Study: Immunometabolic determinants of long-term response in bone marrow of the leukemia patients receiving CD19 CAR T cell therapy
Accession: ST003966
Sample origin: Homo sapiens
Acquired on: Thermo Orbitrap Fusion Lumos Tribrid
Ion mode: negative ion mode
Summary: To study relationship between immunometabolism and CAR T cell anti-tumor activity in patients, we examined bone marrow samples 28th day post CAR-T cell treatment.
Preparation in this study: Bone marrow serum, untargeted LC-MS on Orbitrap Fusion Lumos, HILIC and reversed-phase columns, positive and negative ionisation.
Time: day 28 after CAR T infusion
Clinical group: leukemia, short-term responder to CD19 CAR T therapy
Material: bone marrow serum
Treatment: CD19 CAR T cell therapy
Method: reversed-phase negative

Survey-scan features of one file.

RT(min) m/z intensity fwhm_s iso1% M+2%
6.52 114.9516 4.9e5 48 - -
6.52 158.9786 3.9e5 186 - -
6.52 509.0397 2.4e5 7 27 -
6.53 782.2908 2.4e5 2 69 -
6.54 254.0162 2.1e5 8 - -
6.55 441.0134 2.9e5 2 - -
6.55 443.0104 2.9e5 2 - -
6.55 338.0883 2.5e5 2 - -
6.55 217.8655 2.3e5 39 - -
6.55 277.1557 1.9e5 2 - -
6.56 261.0074 4.3e5 3 - -
6.56 501.1437 3.9e5 3 23 30
6.56 121.0295 3.3e5 28 10 -
6.56 258.9918 1.8e5 3 - -
6.57 474.1231 1.1e6 2 22 -
6.57 768.8213 5.4e5 2 68 -
6.57 649.2848 4.8e5 2 32 -
6.58 302.1148 4.7e5 3 - -
6.58 335.0774 4.0e5 2 - -
6.59 215.0923 4.8e5 15 12 -
6.60 544.2033 1.0e6 3 58 -
6.60 1089.4136 5.5e5 3 52 -
6.60 160.8421 4.0e5 41 - -
6.60 162.8392 3.9e5 41 - -
6.61 282.9938 1.3e6 3 8 7
6.61 319.9837 7.9e5 4 9 -
6.61 259.0135 5.5e5 3 12 -
6.61 187.0144 3.8e5 4 - -
6.61 215.8684 3.5e5 39 - -
6.61 221.8425 3.4e5 35 - -
6.61 273.9781 2.8e5 4 - -
6.61 367.0514 2.5e5 3 - -
6.61 236.9884 2.4e5 3 - -
6.61 349.9086 2.3e5 3 - -
6.61 274.9859 2.3e5 3 - -
6.61 299.9262 2.2e5 3 - -
6.61 265.0307 2.2e5 4 - -
6.61 309.9551 2.1e5 3 - -
6.61 343.0712 2.0e5 3 - -
6.62 203.0020 1.2e6 3 7 -
6.62 404.0415 2.4e5 3 - -
6.63 364.0473 7.0e5 3 - -
6.63 259.1186 4.4e5 3 - -
6.63 468.0838 4.3e5 2 - -
6.63 508.0288 1.8e5 2 - -
6.65 279.9896 1.2e6 4 - -
6.65 527.6924 9.5e5 2 60 -
6.65 1056.3920 7.0e5 2 53 -
6.65 556.1259 5.9e5 3 32 -
6.65 365.9405 5.2e5 4 18 14
6.65 701.1487 3.1e5 2 40 -
6.65 296.9799 2.3e5 4 - -
6.65 723.1307 2.1e5 2 - -
6.65 596.0718 2.0e5 3 39 -
6.65 356.9248 1.8e5 4 - -
6.66 269.9608 3.4e5 4 - -
6.66 341.9604 2.4e5 4 - -
6.67 255.8222 6.5e5 34 - -
6.67 257.8192 6.4e5 33 - -
6.67 379.1275 5.2e5 2 - -
6.67 827.3218 4.0e5 2 - -
6.67 197.8080 2.7e5 9 - -
6.67 162.9825 2.5e5 84 - -
6.67 419.0733 2.4e5 2 - -
6.67 456.0630 2.0e5 2 - -
6.67 259.8161 1.8e5 34 - -
6.68 336.0726 3.4e5 3 - -
6.68 472.1437 2.2e5 2 - -
6.68 265.8509 2.1e5 39 - -
6.68 774.8224 1.9e5 3 - -
6.69 688.7855 6.9e5 2 79 -
6.69 225.8974 4.1e5 90 - -
6.69 606.7444 2.8e5 2 - -
6.69 215.0015 2.5e5 6 - -
6.69 722.3010 2.2e5 2 - -
6.69 269.0125 2.1e5 3 - -
6.70 1048.4594 1.2e6 2 55 -
6.70 186.1136 5.1e5 3 - -
6.70 245.0125 2.6e5 3 - -
6.70 1105.4807 2.6e5 2 - -
6.70 534.7172 2.0e5 2 - -
6.71 552.2371 7.4e5 2 61 -
6.71 299.0774 2.8e5 2 - -
6.71 171.0663 2.7e5 5 - -
6.72 578.2470 6.8e5 2 - -
6.72 201.1132 6.4e5 2 - -
6.72 151.0401 3.7e5 3 - -
6.72 280.9928 2.6e5 2 - -
6.72 282.9913 2.2e5 3 - -
6.72 107.0502 2.1e5 2 - -
6.72 635.2691 2.0e5 2 - -
6.73 431.0987 6.5e5 3 23 -
6.73 279.0985 6.1e5 2 - -
6.73 942.3488 5.7e5 2 50 -
6.73 574.2017 5.5e5 2 - -
6.73 209.0455 3.2e5 3 - -
6.73 589.6673 2.6e5 2 - -
6.74 350.1511 4.7e5 3 - -
6.74 862.3956 1.0e6 2 42 -
6.74 679.7231 6.7e5 2 87 -
